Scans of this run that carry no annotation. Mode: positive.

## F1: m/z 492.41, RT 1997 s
- 113.1236 <3>
- 123.0681 <6>
- 137.1187 <4>
- 168.9990 <3>
- 191.1149 <4>
- 199.2337 <7>
- 209.1575 <3>
- 215.2599 <7>
- 227.1973 <6>
- 288.3184 <3>
- 341.2525 <5>
- 348.2054 <5>
- 377.4308 <4>
- 379.3158 <6>
- 380.4601 <12>
- 387.4691 <4>
- 392.4051 <9>
- 418.4118 <8>
- 430.3630 <4>
- 432.4539 <9>
- 434.5162 <6>
- 436.4076 <10>
- 447.3539 <10>
- 456.2859 <8>
- 457.3900 <7>
- 474.3308 <100>
- 475.4131 <47>
- 483.8141 <8>

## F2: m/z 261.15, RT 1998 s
- 111.9538 <52>
- 113.9976 <52>
- 121.1010 <91>
- 131.0434 <50>
- 135.0802 <100>
- 149.0598 <75>
- 177.0898 <62>
- 181.7903 <60>
- 201.1297 <63>
- 202.1379 <58>
- 235.8516 <45>
- 239.2582 <48>
- 243.2173 <63>

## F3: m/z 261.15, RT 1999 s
- 93.0714 <4>
- 109.1474 <5>
- 121.0479 <2>
- 133.1409 <5>
- 137.1076 <5>
- 161.1993 <2>
- 163.1162 <5>
- 165.9814 <15>
- 170.0894 <3>
- 177.1583 <18>
- 181.0290 <6>
- 191.0992 <11>
- 205.1224 <13>
- 210.9552 <5>
- 213.1864 <2>
- 215.0887 <19>
- 219.2284 <23>
- 220.0594 <8>
- 225.1032 <3>
- 233.1611 <7>
- 243.2079 <100>
- 244.1606 <21>
- 245.1219 <5>

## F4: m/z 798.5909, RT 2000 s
- 184.0003 <15>
- 208.0614 <20>
- 413.4830 <11>
- 414.3245 <12>
- 459.1724 <14>
- 460.2711 <39>
- 465.3901 <17>
- 481.3742 <22>
- 497.2875 <11>
- 532.3240 <10>
- 550.5272 <13>
- 563.5713 <10>
- 591.5880 <25>
- 613.6239 <99>
- 657.5792 <18>
- 700.6469 <23>
- 711.4996 <37>
- 713.7706 <10>
- 738.8500 <23>
- 739.6617 <21>
- 740.6445 <23>
- 741.8604 <11>
- 755.6655 <11>
- 763.5880 <37>
- 764.6297 <14>
- 766.5054 <20>
- 780.6375 <100>
- 781.6649 <33>

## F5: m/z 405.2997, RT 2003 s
- 71.0795 <9>
- 85.1047 <30>
- 109.1339 <4>
- 113.1342 <22>
- 123.1444 <9>
- 127.1480 <22>
- 139.1488 <3>
- 141.0997 <56>
- 149.0197 <64>
- 177.1637 <4>
- 195.1228 <6>
- 205.1871 <3>
- 233.1003 <4>
- 247.0972 <100>
- 261.1273 <43>
- 265.2315 <16>
- 275.1875 <42>
- 277.2307 <3>
- 279.2017 <10>
- 289.1572 <61>
- 293.2697 <9>
- 303.2992 <4>
- 307.1880 <9>
- 321.3900 <4>
- 345.2987 <4>
- 349.4240 <10>
- 387.4089 <64>
- 388.3759 <5>

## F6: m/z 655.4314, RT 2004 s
- 197.1947 <4>
- 209.2198 <4>
- 255.3049 <7>
- 299.2863 <5>
- 307.3468 <4>
- 323.3405 <4>
- 329.2888 <4>
- 341.4097 <6>
- 365.3148 <4>
- 367.3969 <6>
- 371.3253 <6>
- 507.5298 <6>
- 518.5473 <4>
- 525.6649 <4>
- 529.5750 <5>
- 538.3547 <3>
- 561.6232 <4>
- 567.8586 <4>
- 579.4315 <4>
- 581.7137 <9>
- 595.5610 <4>
- 597.5293 <16>
- 599.3851 <9>
- 619.7236 <4>
- 620.5260 <5>
- 637.3756 <25>
- 638.4542 <100>
- 647.1853 <5>

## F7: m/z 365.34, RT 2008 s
- 109.0809 <8>
- 111.0853 <7>
- 125.1034 <5>
- 137.1618 <7>
- 165.1221 <8>
- 169.1755 <5>
- 179.1570 <5>
- 183.1811 <8>
- 193.1785 <7>
- 197.2072 <13>
- 207.1970 <11>
- 211.2164 <10>
- 225.2464 <9>
- 239.1941 <12>
- 249.2383 <5>
- 253.1776 <9>
- 263.2501 <6>
- 267.1955 <14>
- 281.3123 <12>
- 289.2620 <7>
- 291.2494 <10>
- 295.2800 <11>
- 307.2188 <5>
- 309.3112 <11>
- 319.3795 <20>
- 323.2485 <6>
- 329.3613 <14>
- 347.3456 <100>

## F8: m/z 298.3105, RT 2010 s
- 84.1060 <4>
- 97.1065 <21>
- 116.1352 <7>
- 122.1654 <7>
- 128.0001 <35>
- 156.1944 <6>
- 172.2198 <36>
- 184.1744 <11>
- 185.0881 <7>
- 200.1580 <84>
- 214.2218 <95>
- 221.1057 <17>
- 224.9642 <5>
- 234.2630 <15>
- 239.2585 <4>
- 242.2838 <56>
- 256.2613 <12>
- 263.2361 <14>
- 266.2609 <6>
- 281.2276 <100>

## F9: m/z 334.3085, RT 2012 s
- 73.0958 <1>
- 97.0327 <12>
- 113.1049 <2>
- 140.9700 <2>
- 153.1651 <10>
- 157.1953 <1>
- 163.1968 <6>
- 165.2032 <12>
- 167.2192 <19>
- 177.1546 <11>
- 187.1490 <1>
- 195.1419 <5>
- 205.2130 <7>
- 209.1804 <8>
- 233.2928 <17>
- 237.2931 <7>
- 247.2739 <4>
- 253.2628 <2>
- 265.2423 <6>
- 275.2469 <2>
- 277.3026 <8>
- 279.3345 <4>
- 299.1540 <2>
- 317.3463 <100>
- 318.2082 <2>

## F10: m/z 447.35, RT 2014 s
- 99.1383 <31>
- 123.1560 <10>
- 137.1769 <6>
- 141.1378 <97>
- 149.0981 <8>
- 151.1264 <7>
- 165.1915 <6>
- 167.0735 <5>
- 235.2508 <7>
- 275.2547 <6>
- 277.2049 <9>
- 288.7056 <19>
- 289.3063 <100>
- 293.3431 <10>
- 305.3297 <7>
- 307.2509 <57>
- 317.3861 <10>
- 335.3597 <14>
- 359.3901 <10>
- 387.4755 <7>
- 389.3998 <10>
- 391.2415 <46>
- 405.3421 <10>
- 411.4222 <8>
- 429.4142 <93>
- 430.3329 <13>
- 431.1559 <12>
- 438.9221 <9>

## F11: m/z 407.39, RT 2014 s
- 95.0854 <37>
- 97.1012 <22>
- 99.0806 <13>
- 109.1012 <71>
- 111.1169 <50>
- 113.0960 <7>
- 121.1015 <9>
- 123.1170 <100>
- 125.1326 <8>
- 127.1117 <7>
- 135.1169 <9>
- 136.9729 <33>
- 137.1328 <43>
- 139.1120 <8>
- 149.1331 <14>
- 151.1485 <34>
- 163.1490 <10>
- 164.9672 <6>
- 165.1643 <20>
- 179.1800 <8>
- 182.9789 <8>
- 191.1797 <9>
- 193.1947 <7>
- 205.1958 <7>
- 233.2262 <6>
- 349.3468 <35>
- 365.3782 <21>
- 389.3770 <27>

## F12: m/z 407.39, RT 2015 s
- 121.1345 <2>
- 123.0770 <22>
- 137.1626 <6>
- 151.1733 <11>
- 163.0271 <4>
- 165.1077 <9>
- 183.0004 <9>
- 193.1732 <3>
- 205.2515 <4>
- 233.2597 <5>
- 235.2440 <2>
- 239.2164 <3>
- 247.1468 <5>
- 261.2552 <3>
- 263.2669 <3>
- 275.3231 <4>
- 277.0264 <11>
- 295.0674 <49>
- 305.2720 <4>
- 319.3955 <3>
- 323.2346 <4>
- 333.3150 <3>
- 347.3033 <7>
- 349.3663 <17>
- 351.3134 <7>
- 371.3360 <13>
- 389.3860 <100>
- 390.2844 <6>

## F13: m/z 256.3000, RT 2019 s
- 71.8968 <1>
- 95.9259 <1>
- 121.1195 <6>
- 124.1124 <2>
- 125.1285 <3>
- 129.0712 <6>
- 138.0918 <2>
- 139.0074 <1>
- 160.1298 <2>
- 161.1074 <8>
- 169.1940 <4>
- 181.1276 <1>
- 197.2097 <4>
- 201.1897 <7>
- 203.2189 <11>
- 209.1801 <2>
- 215.2583 <2>
- 221.2150 <51>
- 222.1987 <1>
- 223.0023 <3>
- 229.2846 <4>
- 239.2513 <100>

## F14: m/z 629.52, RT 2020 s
- 95.0855 <1>
- 98.0965 <1>
- 140.1074 <1>
- 341.3060 <1>
- 362.2670 <1>
- 363.2749 <3>
- 364.2825 <1>
- 388.2827 <1>
- 390.2982 <1>
- 431.3374 <32>
- 443.3384 <1>
- 444.3460 <1>
- 445.3529 <1>
- 461.3359 <4>
- 475.4006 <12>
- 487.4008 <4>
- 500.4076 <2>
- 517.3981 <48>
- 543.4625 <12>
- 555.4642 <1>
- 556.4708 <1>
- 557.4789 <2>
- 573.4612 <1>
- 599.5278 <1>
- 614.5002 <3>
- 629.5238 <100>

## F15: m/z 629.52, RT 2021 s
- 341.3214 <5>
- 342.2987 <2>
- 364.3101 <4>
- 390.3493 <1>
- 430.7076 <1>
- 431.3412 <22>
- 461.3531 <5>
- 475.4281 <4>
- 476.4311 <1>
- 487.4336 <8>
- 500.4543 <1>
- 517.3868 <100>
- 518.0812 <4>
- 543.5137 <15>
- 573.5222 <1>
- 599.5583 <2>
- 611.5521 <2>
- 612.4955 <2>
- 614.5453 <1>

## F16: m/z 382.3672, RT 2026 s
- 95.0853 <2>
- 97.1012 <1>
- 109.1014 <3>
- 116.0706 <5>
- 123.1170 <2>
- 270.3167 <2>
- 282.3159 <7>
- 284.2950 <1>
- 312.3265 <2>
- 322.3474 <10>
- 323.3314 <28>
- 336.3621 <2>
- 340.3565 <2>
- 352.3575 <3>
- 354.3737 <100>
- 364.3516 <7>
- 382.3690 <51>

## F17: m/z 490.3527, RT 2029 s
- 109.1015 <45>
- 123.1168 <41>
- 163.1504 <29>
- 166.9677 <30>
- 216.2107 <25>
- 258.8722 <29>
- 378.2986 <100>

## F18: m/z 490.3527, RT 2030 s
- 121.0509 <2>
- 135.0605 <1>
- 137.1462 <1>
- 138.0928 <1>
- 163.1527 <1>
- 169.2150 <1>
- 171.1234 <2>
- 189.2131 <1>
- 219.0500 <2>
- 255.2882 <1>
- 273.2049 <2>
- 329.1878 <13>
- 346.3450 <2>
- 347.2177 <2>
- 378.2739 <6>
- 427.3319 <2>
- 430.4005 <1>
- 431.3432 <2>
- 432.4832 <2>
- 434.3640 <6>
- 444.5285 <2>
- 455.2689 <19>
- 472.4399 <29>
- 473.3138 <100>
- 474.1859 <1>

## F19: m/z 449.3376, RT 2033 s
- 97.1261 <2>
- 125.0647 <2>
- 137.1552 <4>
- 151.1394 <6>
- 165.2085 <4>
- 169.0342 <2>
- 191.1901 <2>
- 207.2196 <2>
- 213.1439 <2>
- 239.2239 <2>
- 289.2998 <3>
- 291.2723 <4>
- 309.2302 <3>
- 335.3374 <3>
- 351.4134 <4>
- 361.4178 <3>
- 365.3804 <3>
- 373.4301 <2>
- 374.8087 <2>
- 376.2179 <4>
- 389.4687 <7>
- 395.4680 <2>
- 407.4559 <2>
- 413.4998 <11>
- 430.6887 <6>
- 431.4470 <100>
- 432.3295 <7>
- 433.1534 <2>

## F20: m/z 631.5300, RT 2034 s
- 363.3092 <2>
- 364.2690 <3>
- 365.2917 <2>
- 431.3463 <7>
- 432.3697 <15>
- 433.3756 <6>
- 461.3232 <1>
- 462.4196 <4>
- 463.3510 <1>
- 475.4559 <5>
- 476.4565 <10>
- 477.3783 <4>
- 487.4264 <2>
- 488.4371 <6>
- 489.3899 <3>
- 501.4037 <2>
- 502.4269 <1>
- 517.4465 <18>
- 518.4382 <100>
- 519.4014 <58>
- 543.4882 <2>
- 544.4604 <11>
- 545.4432 <7>
- 558.4977 <2>
- 600.5936 <1>
- 601.5405 <1>
- 612.5620 <1>
- 615.5878 <1>

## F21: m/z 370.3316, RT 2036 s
- 111.1428 <2>
- 121.1514 <1>
- 123.1190 <2>
- 135.1210 <1>
- 305.3117 <2>
- 316.3870 <1>
- 324.3728 <6>
- 328.4010 <13>
- 334.4002 <27>
- 335.4069 <5>
- 340.4231 <2>
- 352.4147 <100>

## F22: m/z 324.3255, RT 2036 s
- 93.0695 <1>
- 95.0855 <5>
- 97.0648 <1>
- 97.1011 <3>
- 107.0853 <1>
- 109.1013 <4>
- 111.0811 <1>
- 111.1171 <2>
- 113.0962 <1>
- 121.1013 <2>
- 123.1170 <3>
- 125.0963 <1>
- 125.1333 <1>
- 135.1173 <3>
- 137.1328 <2>
- 139.1124 <1>
- 149.1332 <2>
- 151.1479 <1>
- 157.1233 <1>
- 163.1486 <1>
- 177.1648 <1>
- 219.2129 <1>
- 282.3158 <2>
- 283.3208 <1>
- 289.2894 <3>
- 307.3003 <14>
- 324.3270 <100>

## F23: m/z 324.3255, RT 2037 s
- 69.0651 <27>
- 83.0657 <6>
- 95.1141 <7>
- 121.1627 <7>
- 135.1045 <10>
- 137.1558 <14>
- 139.1662 <5>
- 151.1944 <4>
- 153.1485 <7>
- 165.2164 <6>
- 193.2073 <5>
- 205.2330 <4>
- 211.1153 <5>
- 213.1670 <4>
- 227.2236 <5>
- 237.2266 <4>
- 249.2166 <6>
- 255.3057 <4>
- 257.3189 <36>
- 265.3103 <5>
- 267.2394 <5>
- 269.2437 <12>
- 279.1603 <7>
- 280.1630 <8>
- 282.3352 <6>
- 293.3368 <15>
- 307.3606 <100>
- 308.3253 <7>

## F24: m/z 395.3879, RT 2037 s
- 95.0854 <47>
- 97.1011 <53>
- 105.0335 <8>
- 107.0855 <11>
- 109.1012 <100>
- 111.1168 <48>
- 121.1013 <16>
- 123.1169 <73>
- 125.1329 <10>
- 127.1118 <11>
- 135.1170 <18>
- 137.1326 <40>
- 139.1120 <5>
- 141.1277 <6>
- 149.1326 <25>
- 151.1483 <45>
- 163.1485 <12>
- 165.1641 <23>
- 169.1593 <6>
- 177.1641 <9>
- 179.1802 <5>
- 191.1801 <19>
- 193.1965 <6>
- 211.2056 <6>
- 233.2265 <5>
- 253.2525 <5>
- 267.2675 <5>
- 309.3158 <6>

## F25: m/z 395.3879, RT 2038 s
- 95.0952 <5>
- 97.0900 <5>
- 109.0900 <12>
- 123.1439 <13>
- 125.0962 <5>
- 137.1801 <10>
- 151.1347 <14>
- 165.1524 <8>
- 167.1992 <3>
- 177.2113 <4>
- 179.1460 <4>
- 191.2346 <8>
- 205.2042 <5>
- 207.1755 <3>
- 219.2522 <3>
- 225.2069 <3>
- 233.2255 <8>
- 235.2572 <4>
- 239.2711 <2>
- 249.2407 <3>
- 251.2765 <4>
- 281.3264 <3>
- 293.2948 <6>
- 307.3360 <5>
- 321.2745 <3>
- 337.4153 <5>
- 359.3839 <20>
- 377.3563 <100>

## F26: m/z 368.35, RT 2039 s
- 137.0760 <1>
- 191.2367 <1>
- 284.2837 <2>
- 298.3202 <16>
- 308.3807 <2>
- 312.2525 <2>
- 324.3526 <3>
- 332.3999 <4>
- 340.3477 <25>
- 350.3441 <100>
- 351.3367 <6>
- 353.3536 <1>

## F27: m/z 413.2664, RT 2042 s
- 138.1561 <3>
- 171.0567 <7>
- 189.1955 <6>
- 217.2047 <3>
- 245.2163 <7>
- 255.2255 <3>
- 269.2320 <3>
- 273.3173 <3>
- 283.0899 <4>
- 287.1985 <7>
- 299.2973 <5>
- 301.1422 <100>
- 302.0880 <8>
- 312.3843 <17>
- 329.3585 <5>
- 339.2253 <7>
- 341.1089 <3>
- 353.3828 <12>
- 354.6609 <4>
- 355.6626 <3>
- 357.2309 <29>
- 366.3835 <9>
- 367.3686 <7>
- 368.4301 <5>
- 371.2476 <4>
- 394.3731 <15>
- 395.4557 <49>
- 396.4334 <30>

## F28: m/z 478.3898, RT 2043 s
- 109.0879 <4>
- 123.1569 <4>
- 139.0845 <2>
- 151.1505 <2>
- 152.1790 <3>
- 165.2149 <3>
- 168.0475 <2>
- 180.1349 <2>
- 193.2102 <4>
- 196.2079 <2>
- 215.2393 <2>
- 271.1990 <2>
- 300.3734 <54>
- 334.3226 <2>
- 365.3273 <4>
- 367.4191 <2>
- 382.8901 <2>
- 391.3100 <10>
- 419.4660 <2>
- 420.4782 <2>
- 422.3287 <2>
- 433.3539 <2>
- 434.7720 <2>
- 442.4456 <9>
- 443.3682 <2>
- 459.4888 <9>
- 460.5439 <71>
- 461.4186 <100>

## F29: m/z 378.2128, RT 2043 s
- 97.0645 <100>
- 131.0705 <63>
- 138.1698 <61>
- 173.1864 <60>
- 214.1037 <60>
- 227.1343 <64>
- 276.3039 <69>

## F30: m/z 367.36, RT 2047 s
- 111.0554 <9>
- 125.1399 <7>
- 127.1262 <3>
- 137.1405 <9>
- 139.1851 <5>
- 149.1378 <5>
- 151.1440 <7>
- 153.0817 <3>
- 163.2142 <3>
- 177.1795 <4>
- 181.1629 <6>
- 185.2123 <3>
- 191.2268 <8>
- 219.2693 <2>
- 227.2028 <3>
- 241.2469 <4>
- 265.3213 <2>
- 269.3376 <4>
- 279.1360 <2>
- 283.2791 <3>
- 291.2015 <6>
- 293.2825 <3>
- 307.2992 <3>
- 309.2364 <12>
- 311.3728 <5>
- 321.3079 <3>
- 331.3120 <25>
- 349.3469 <100>

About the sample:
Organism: Homo sapiens
Acquired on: LTQ Orbitrap Velos
Sample: time: 36 h; treatment: mock infection; extract: MPLEx chloroform phase (lipids); material: primary human microvascular endothelial cells; method: lipidomics, positive mode, HSS T3 column, LTQ Orbitrap Velos
Title: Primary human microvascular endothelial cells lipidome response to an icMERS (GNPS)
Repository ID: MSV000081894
